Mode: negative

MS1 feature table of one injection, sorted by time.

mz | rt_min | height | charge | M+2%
767.628 | 17.42 | 6.4e1 | 1 | -
991.734 | 17.42 | 5.8e1 | - | -
807.625 | 17.42 | 4.7e1 | - | -
1124.832 | 17.42 | 4.6e1 | - | -
803.600 | 17.42 | 4.5e1 | - | -
947.676 | 17.42 | 4.1e1 | - | -
982.784 | 17.42 | 4.0e1 | - | -
1168.810 | 17.42 | 3.6e1 | - | -
949.689 | 17.42 | 2.6e1 | - | -
849.659 | 17.42 | 2.4e1 | - | -
874.673 | 17.43 | 7.6e1 | - | -
1108.842 | 17.43 | 7.6e1 | 1 | -
585.392 | 17.43 | 7.1e1 | - | -
1163.856 | 17.43 | 6.9e1 | 1 | 75
904.682 | 17.43 | 6.7e1 | - | -
980.780 | 17.43 | 6.2e1 | - | -
993.734 | 17.43 | 6.2e1 | - | -
933.703 | 17.43 | 4.8e1 | - | -
941.721 | 17.43 | 4.3e1 | - | -
1169.830 | 17.43 | 4.2e1 | - | -
1338.021 | 17.43 | 4.2e1 | - | -
1067.807 | 17.43 | 4.1e1 | - | -
1281.923 | 17.43 | 3.3e1 | - | -
123.904 | 17.43 | 2.3e1 | - | -
1117.840 | 17.44 | 7.1e1 | - | -
1103.825 | 17.44 | 6.4e1 | - | -
709.558 | 17.44 | 5.7e1 | - | -
944.703 | 17.44 | 5.3e1 | - | -
1175.865 | 17.44 | 4.9e1 | - | -
1056.756 | 17.44 | 4.7e1 | - | -
482.336 | 17.44 | 4.2e1 | - | -
1086.773 | 17.44 | 3.9e1 | - | -
1255.905 | 17.44 | 3.8e1 | - | -
928.687 | 17.44 | 3.2e1 | - | -
984.794 | 17.44 | 3.2e1 | - | -
114.935 | 17.44 | 2.7e1 | - | -
775.585 | 17.45 | 6.2e1 | - | -
1058.791 | 17.45 | 6.0e1 | - | -
945.692 | 17.45 | 5.2e1 | - | -
746.454 | 17.45 | 2.9e1 | - | -
789.571 | 17.45 | 7.2e1 | - | -
1058.806 | 17.45 | 5.8e1 | - | -
1158.825 | 17.45 | 3.5e1 | - | -
1140.814 | 17.45 | 2.8e1 | - | -
1094.844 | 17.46 | 5.4e1 | - | -
993.755 | 17.46 | 4.9e1 | 1 | -
1227.890 | 17.46 | 4.5e1 | - | -
978.707 | 17.46 | 2.5e1 | - | -
1017.769 | 17.46 | 2.4e1 | - | -
1014.781 | 17.47 | 5.3e1 | - | -
1176.855 | 17.47 | 3.8e1 | - | -
1025.790 | 17.47 | 3.3e1 | - | -
1239.894 | 17.48 | 6.4e1 | - | -
1225.896 | 17.48 | 6.3e1 | - | -
1055.740 | 17.48 | 5.8e1 | - | -
574.438 | 17.48 | 5.4e1 | - | -
909.735 | 17.48 | 5.2e1 | - | -
1073.780 | 17.48 | 4.1e1 | - | -
721.517 | 17.48 | 3.9e1 | - | -
1352.990 | 17.48 | 3.7e1 | - | -
1167.821 | 17.48 | 3.2e1 | - | -
1145.840 | 17.49 | 4.7e1 | - | -
839.633 | 17.49 | 3.6e1 | - | -
1100.792 | 17.49 | 2.5e1 | - | -
263.168 | 17.49 | 2.2e1 | - | -
930.706 | 17.50 | 6.0e1 | - | -
937.706 | 17.50 | 5.0e1 | - | -
920.698 | 17.50 | 4.8e1 | - | -
933.672 | 17.50 | 4.7e1 | - | -
1130.841 | 17.50 | 4.3e1 | - | -
966.796 | 17.50 | 3.8e1 | - | -
946.680 | 17.50 | 3.1e1 | - | -
1110.794 | 17.50 | 2.9e1 | - | -
942.734 | 17.50 | 2.5e1 | - | -
764.576 | 17.50 | 4.4e1 | - | -
1019.741 | 17.50 | 4.0e1 | - | -
1081.797 | 17.50 | 3.7e1 | - | -
1160.855 | 17.50 | 3.1e1 | - | -
911.693 | 17.51 | 6.1e1 | - | -
924.701 | 17.51 | 5.5e1 | - | -
768.643 | 17.51 | 4.3e1 | - | -
996.766 | 17.51 | 4.1e1 | - | -
1241.892 | 17.51 | 3.9e1 | - | -
453.357 | 17.51 | 3.3e1 | - | -
977.736 | 17.51 | 3.1e1 | - | -
586.393 | 17.51 | 3.0e1 | - | -
1170.844 | 17.51 | 2.8e1 | - | -
733.499 | 17.51 | 2.8e1 | - | -
1131.823 | 17.52 | 7.4e1 | - | -
1108.842 | 17.52 | 6.9e1 | - | -
806.634 | 17.52 | 5.7e1 | - | -
1156.841 | 17.52 | 5.6e1 | - | -
708.537 | 17.52 | 5.4e1 | - | -
1037.774 | 17.52 | 5.3e1 | - | -
1154.839 | 17.52 | 4.0e1 | - | -
1254.899 | 17.52 | 3.7e1 | - | -
1223.910 | 17.52 | 3.5e1 | - | -
1069.787 | 17.52 | 3.3e1 | - | -
934.712 | 17.52 | 2.9e1 | - | -
627.445 | 17.53 | 7.3e1 | - | -
999.769 | 17.53 | 5.0e1 | - | -
1080.799 | 17.53 | 4.6e1 | - | -
1047.780 | 17.53 | 4.5e1 | - | -
1022.751 | 17.53 | 3.9e1 | - | -
599.396 | 17.53 | 3.4e1 | - | -
1176.881 | 17.53 | 3.3e1 | - | -
714.526 | 17.54 | 4.0e1 | - | -
1139.845 | 17.54 | 3.9e1 | - | -
1043.774 | 17.54 | 2.9e1 | - | -
1213.867 | 17.54 | 2.8e1 | - | -
1153.839 | 17.55 | 6.0e1 | - | -
715.517 | 17.55 | 4.2e1 | - | -
927.690 | 17.55 | 3.3e1 | 1 | -
1116.841 | 17.55 | 3.1e1 | - | -
1338.992 | 17.55 | 2.7e1 | - | -
1036.767 | 17.56 | 7.5e1 | - | -
982.776 | 17.56 | 4.4e1 | - | -
1067.780 | 17.56 | 4.1e1 | - | -
725.529 | 17.56 | 3.9e1 | - | -
1211.892 | 17.56 | 3.8e1 | - | -
935.681 | 17.56 | 3.8e1 | - | -
907.686 | 17.56 | 3.3e1 | - | -
643.424 | 17.56 | 3.1e1 | - | -
1338.020 | 17.56 | 2.9e1 | - | -
1268.906 | 17.56 | 2.5e1 | - | -
1037.758 | 17.56 | 6.1e1 | - | -
1225.877 | 17.56 | 5.6e1 | - | -
745.454 | 17.56 | 5.3e1 | - | -
1146.832 | 17.56 | 3.6e1 | - | -
1209.880 | 17.56 | 2.6e1 | - | -
543.434 | 17.56 | 2.6e1 | - | -
493.353 | 17.56 | 2.4e1 | - | -
890.679 | 17.57 | 5.5e1 | - | -
1047.765 | 17.57 | 4.9e1 | - | -
957.716 | 17.57 | 3.9e1 | - | -
895.703 | 17.57 | 3.8e1 | - | -
1101.859 | 17.57 | 2.4e1 | - | -
944.704 | 17.58 | 7.6e1 | - | -
933.691 | 17.58 | 4.9e1 | - | -
1074.795 | 17.58 | 2.6e1 | - | -
1012.796 | 17.59 | 7.6e1 | - | -
1157.841 | 17.59 | 5.8e1 | - | -
586.407 | 17.59 | 3.1e1 | - | -
801.587 | 17.60 | 7.0e1 | - | -
997.786 | 17.60 | 7.0e1 | 1 | -
212.839 | 17.60 | 7.0e1 | - | -
806.624 | 17.60 | 5.7e1 | - | -
1130.816 | 17.60 | 4.4e1 | - | -
700.501 | 17.60 | 4.4e1 | - | -
815.610 | 17.60 | 4.2e1 | - | -
1027.786 | 17.60 | 3.9e1 | - | -
701.503 | 17.60 | 3.6e1 | - | -
940.671 | 17.60 | 3.4e1 | - | -
125.903 | 17.61 | 6.0e1 | - | -
1440.033 | 17.61 | 4.6e1 | - | -
760.573 | 17.61 | 4.5e1 | - | -
130.935 | 17.61 | 3.7e1 | - | -
1171.834 | 17.61 | 3.4e1 | - | -
767.627 | 17.61 | 7.5e1 | 1 | -
655.493 | 17.61 | 7.4e1 | - | -
1104.832 | 17.61 | 6.6e1 | - | -
1056.743 | 17.61 | 6.1e1 | - | -
1124.847 | 17.61 | 4.9e1 | - | -
1095.803 | 17.61 | 4.8e1 | - | -
438.346 | 17.61 | 4.1e1 | - | -
1085.782 | 17.61 | 3.8e1 | - | -
1212.869 | 17.61 | 3.1e1 | - | -
1088.789 | 17.61 | 2.6e1 | - | -
1007.748 | 17.62 | 7.7e1 | - | -
1052.782 | 17.62 | 6.5e1 | - | -
791.590 | 17.62 | 6.2e1 | - | -
787.577 | 17.62 | 6.0e1 | - | -
1014.808 | 17.62 | 5.5e1 | - | -
1141.844 | 17.62 | 5.4e1 | - | -
847.607 | 17.62 | 5.0e1 | - | -
1061.786 | 17.62 | 3.4e1 | - | -
829.643 | 17.62 | 3.4e1 | - | -
125.933 | 17.62 | 2.7e1 | - | -
1150.850 | 17.63 | 7.1e1 | - | -
1108.853 | 17.63 | 6.9e1 | - | -
480.332 | 17.63 | 6.7e1 | - | -
965.786 | 17.63 | 6.3e1 | - | -
1090.833 | 17.63 | 4.8e1 | - | -
1195.815 | 17.63 | 4.5e1 | - | -
1102.798 | 17.63 | 4.2e1 | - | -
1046.744 | 17.63 | 3.6e1 | - | -
1183.836 | 17.63 | 3.4e1 | - | -
792.605 | 17.63 | 3.3e1 | - | -
877.651 | 17.63 | 3.2e1 | - | -
863.659 | 17.63 | 3.0e1 | - | -
1100.780 | 17.63 | 1.9e1 | - | -
485.290 | 17.64 | 4.7e1 | - | -
643.444 | 17.64 | 4.4e1 | - | -
891.649 | 17.64 | 4.0e1 | - | -
771.427 | 17.64 | 3.5e1 | - | -
708.538 | 17.64 | 3.1e1 | - | -
874.671 | 17.65 | 7.5e1 | - | -
839.616 | 17.65 | 4.8e1 | - | -
996.789 | 17.65 | 4.6e1 | - | -
941.731 | 17.65 | 4.5e1 | - | -
719.581 | 17.65 | 2.5e1 | - | -
1190.873 | 17.65 | 2.0e1 | - | -
890.680 | 17.66 | 7.5e1 | - | -
965.769 | 17.66 | 7.1e1 | - | -
952.775 | 17.66 | 5.5e1 | - | -
395.267 | 17.66 | 5.3e1 | - | -
925.696 | 17.66 | 4.8e1 | - | -
1144.844 | 17.66 | 3.8e1 | - | -
958.712 | 17.66 | 3.7e1 | - | -
136.893 | 17.66 | 2.6e1 | - | -
768.412 | 17.66 | 2.5e1 | - | -
1151.845 | 17.67 | 7.6e1 | - | -
1239.897 | 17.67 | 6.9e1 | - | -
1117.842 | 17.67 | 6.7e1 | - | -
1008.748 | 17.67 | 6.0e1 | - | -
966.788 | 17.67 | 5.1e1 | - | -
1226.889 | 17.67 | 5.0e1 | - | -
1067.777 | 17.67 | 4.6e1 | - | -
988.795 | 17.67 | 3.6e1 | - | -
1113.828 | 17.67 | 3.3e1 | - | -
1191.871 | 17.67 | 3.0e1 | - | -
931.703 | 17.67 | 7.6e1 | - | -
763.590 | 17.67 | 7.2e1 | - | -
759.586 | 17.67 | 7.1e1 | - | -
1055.755 | 17.67 | 7.1e1 | - | -
912.689 | 17.67 | 5.7e1 | - | -
1211.855 | 17.67 | 4.7e1 | - | -
1198.896 | 17.67 | 4.7e1 | - | -
954.703 | 17.67 | 4.5e1 | - | -
1023.747 | 17.67 | 3.7e1 | - | -
205.869 | 17.67 | 3.6e1 | - | -
1146.840 | 17.67 | 3.5e1 | - | -
802.595 | 17.67 | 3.4e1 | - | -
1439.022 | 17.67 | 2.9e1 | - | -
944.713 | 17.68 | 7.4e1 | - | -
803.568 | 17.68 | 6.8e1 | - | -
773.554 | 17.68 | 5.6e1 | - | -
957.707 | 17.68 | 4.9e1 | - | -
1176.861 | 17.68 | 4.9e1 | 1 | -
1154.840 | 17.68 | 4.6e1 | - | -
1015.575 | 17.68 | 3.5e1 | - | -
1116.823 | 17.68 | 3.2e1 | - | -
1240.885 | 17.69 | 7.6e1 | 1 | -
1163.842 | 17.69 | 7.2e1 | - | -
997.798 | 17.69 | 5.7e1 | - | -
703.495 | 17.69 | 5.3e1 | - | -
815.598 | 17.69 | 4.6e1 | - | -
1254.913 | 17.69 | 3.9e1 | - | -
1020.743 | 17.69 | 3.5e1 | - | -
908.691 | 17.69 | 3.4e1 | - | -
199.855 | 17.69 | 3.3e1 | - | -
1099.803 | 17.69 | 2.8e1 | - | -
762.605 | 17.69 | 2.7e1 | - | -
1156.842 | 17.70 | 7.1e1 | - | -
1021.735 | 17.70 | 7.1e1 | - | -
1005.757 | 17.70 | 7.0e1 | - | -
846.614 | 17.70 | 6.8e1 | - | -
920.675 | 17.70 | 5.6e1 | - | -
1022.753 | 17.70 | 5.2e1 | - | -
1101.818 | 17.70 | 4.8e1 | - | -
745.453 | 17.70 | 4.3e1 | - | -
1158.829 | 17.70 | 4.3e1 | - | -
733.525 | 17.70 | 3.8e1 | - | -
1073.775 | 17.70 | 3.7e1 | - | -
1168.857 | 17.70 | 3.0e1 | - | -
1253.870 | 17.70 | 2.9e1 | - | -
1150.869 | 17.71 | 6.8e1 | - | -
1118.824 | 17.71 | 6.8e1 | - | -
1197.897 | 17.71 | 6.1e1 | - | -
1014.777 | 17.71 | 5.8e1 | - | -
764.582 | 17.71 | 5.1e1 | - | -
910.724 | 17.71 | 4.6e1 | - | -
481.337 | 17.71 | 4.5e1 | - | -
1167.817 | 17.71 | 3.8e1 | - | -
1132.834 | 17.72 | 7.6e1 | - | -
913.681 | 17.72 | 6.9e1 | - | -
1015.602 | 17.72 | 5.2e1 | - | -
952.786 | 17.72 | 5.1e1 | - | -
924.710 | 17.72 | 5.1e1 | - | -
1113.797 | 17.72 | 4.2e1 | - | -
923.688 | 17.72 | 6.8e1 | - | -
1089.813 | 17.72 | 6.6e1 | - | -
712.524 | 17.72 | 6.3e1 | - | -
646.532 | 17.72 | 6.2e1 | - | -
1009.731 | 17.72 | 5.0e1 | - | -
1140.828 | 17.72 | 4.1e1 | - | -
958.732 | 17.72 | 4.1e1 | - | -
776.584 | 17.72 | 3.2e1 | - | -
1000.775 | 17.73 | 6.9e1 | - | -
681.501 | 17.73 | 5.0e1 | - | -
996.770 | 17.73 | 4.7e1 | - | -
796.404 | 17.73 | 4.3e1 | - | -
993.760 | 17.74 | 6.9e1 | - | -
992.752 | 17.74 | 5.9e1 | - | -
1175.874 | 17.74 | 5.2e1 | - | -
1441.033 | 17.75 | 5.4e1 | - | -
1014.811 | 17.75 | 5.2e1 | - | -
1081.777 | 17.75 | 4.9e1 | - | -
813.411 | 17.75 | 3.7e1 | - | -
807.637 | 17.75 | 3.6e1 | - | -
1007.737 | 17.76 | 7.1e1 | - | -
1109.813 | 17.76 | 6.6e1 | - | -
1056.764 | 17.76 | 5.0e1 | - | -
745.466 | 17.76 | 4.9e1 | - | -
1019.765 | 17.76 | 4.6e1 | - | -
1130.831 | 17.76 | 3.6e1 | - | -
1060.779 | 17.76 | 3.4e1 | - | -
1166.883 | 17.76 | 3.3e1 | - | -
985.588 | 17.76 | 3.1e1 | - | -
1043.758 | 17.76 | 2.8e1 | - | -
1242.903 | 17.76 | 2.6e1 | - | -
701.513 | 17.77 | 7.1e1 | - | -
1153.824 | 17.77 | 5.5e1 | - | -
1253.886 | 17.77 | 4.2e1 | - | -
438.353 | 17.77 | 4.1e1 | - | -
1038.748 | 17.77 | 3.6e1 | - | -
1103.825 | 17.78 | 6.6e1 | - | -
1047.764 | 17.78 | 6.1e1 | - | -
1045.751 | 17.78 | 3.5e1 | - | -
1095.814 | 17.78 | 3.1e1 | - | -
803.562 | 17.78 | 6.7e1 | - | -
789.577 | 17.78 | 5.7e1 | - | -
832.615 | 17.78 | 4.9e1 | - | -
782.653 | 17.78 | 4.0e1 | - | -
1006.762 | 17.78 | 3.9e1 | - | -
1110.795 | 17.78 | 2.9e1 | - | -
203.873 | 17.78 | 1.8e1 | - | -
763.578 | 17.79 | 7.3e1 | - | -
117.928 | 17.79 | 6.1e1 | - | -
663.636 | 17.82 | 7.5e1 | - | -
524.715 | 17.83 | 5.4e1 | - | -
186.881 | 17.83 | 7.3e1 | - | -
362.793 | 17.83 | 5.9e1 | - | -
872.498 | 17.84 | 6.7e1 | - | -
142.946 | 17.84 | 5.2e1 | - | -
172.875 | 17.87 | 5.8e1 | - | -
243.810 | 17.89 | 5.1e1 | - | -
181.843 | 17.89 | 3.5e1 | - | -
163.846 | 17.89 | 6.6e1 | - | -
245.812 | 17.89 | 4.7e1 | - | -
179.846 | 17.89 | 4.4e1 | - | -
698.553 | 17.89 | 2.9e1 | - | -
122.896 | 17.90 | 7.0e1 | - | -
187.865 | 17.90 | 6.4e1 | - | -
170.875 | 17.90 | 6.0e1 | - | -
644.615 | 17.90 | 4.7e1 | - | -
550.657 | 17.90 | 4.3e1 | - | -
255.837 | 17.90 | 3.1e1 | - | -
253.840 | 17.91 | 7.4e1 | - | -
410.763 | 17.91 | 4.9e1 | - | -
745.544 | 17.91 | 3.9e1 | - | -
324.765 | 17.91 | 3.9e1 | - | -
660.612 | 17.91 | 2.8e1 | - | -
252.838 | 17.92 | 4.2e1 | - | -
552.659 | 17.92 | 3.8e1 | - | -
677.617 | 17.92 | 3.6e1 | - | -
777.559 | 17.92 | 2.2e1 | - | -
755.571 | 17.93 | 5.3e1 | - | -
699.615 | 17.93 | 5.0e1 | - | -
673.637 | 17.93 | 4.9e1 | - | -
414.757 | 17.93 | 4.2e1 | - | -
625.650 | 17.93 | 3.6e1 | - | -
443.760 | 17.93 | 3.4e1 | - | -
512.723 | 17.93 | 2.9e1 | - | -
567.696 | 17.93 | 2.6e1 | - | -
656.677 | 17.94 | 7.0e1 | - | -
112.987 | 17.94 | 5.3e1 | - | -
182.899 | 17.94 | 4.0e1 | - | -
465.781 | 17.94 | 3.6e1 | - | -
416.768 | 17.94 | 3.1e1 | - | -
162.939 | 17.94 | 2.6e1 | - | -
537.714 | 17.94 | 6.6e1 | 1 | -
539.695 | 17.94 | 4.4e1 | - | -
391.787 | 17.94 | 4.3e1 | - | -
775.575 | 17.94 | 4.1e1 | - | -
378.783 | 17.94 | 3.4e1 | - | -
652.660 | 17.94 | 3.4e1 | - | -
486.694 | 17.94 | 3.1e1 | - | -
677.606 | 17.94 | 3.1e1 | - | -
872.494 | 17.94 | 2.8e1 | - | -
318.804 | 17.94 | 2.7e1 | - | -
171.880 | 17.94 | 2.6e1 | - | -
506.722 | 17.94 | 2.4e1 | - | -
687.639 | 17.95 | 5.9e1 | - | -
480.729 | 17.95 | 5.5e1 | - | -
421.799 | 17.95 | 5.4e1 | - | -
560.690 | 17.95 | 5.3e1 | - | -
375.799 | 17.95 | 3.8e1 | - | -
681.611 | 17.95 | 3.7e1 | - | -
377.799 | 17.95 | 3.4e1 | - | -
580.678 | 17.95 | 3.4e1 | - | -
776.559 | 17.95 | 3.1e1 | - | -
186.880 | 17.95 | 2.8e1 | - | -
740.572 | 17.95 | 2.7e1 | - | -
308.858 | 17.95 | 2.5e1 | - | -
739.545 | 17.95 | 2.1e1 | - | -
671.631 | 17.96 | 7.6e1 | 1 | -
364.799 | 17.96 | 6.3e1 | - | -
703.628 | 17.96 | 4.6e1 | 1 | -
640.648 | 17.96 | 3.9e1 | - | -
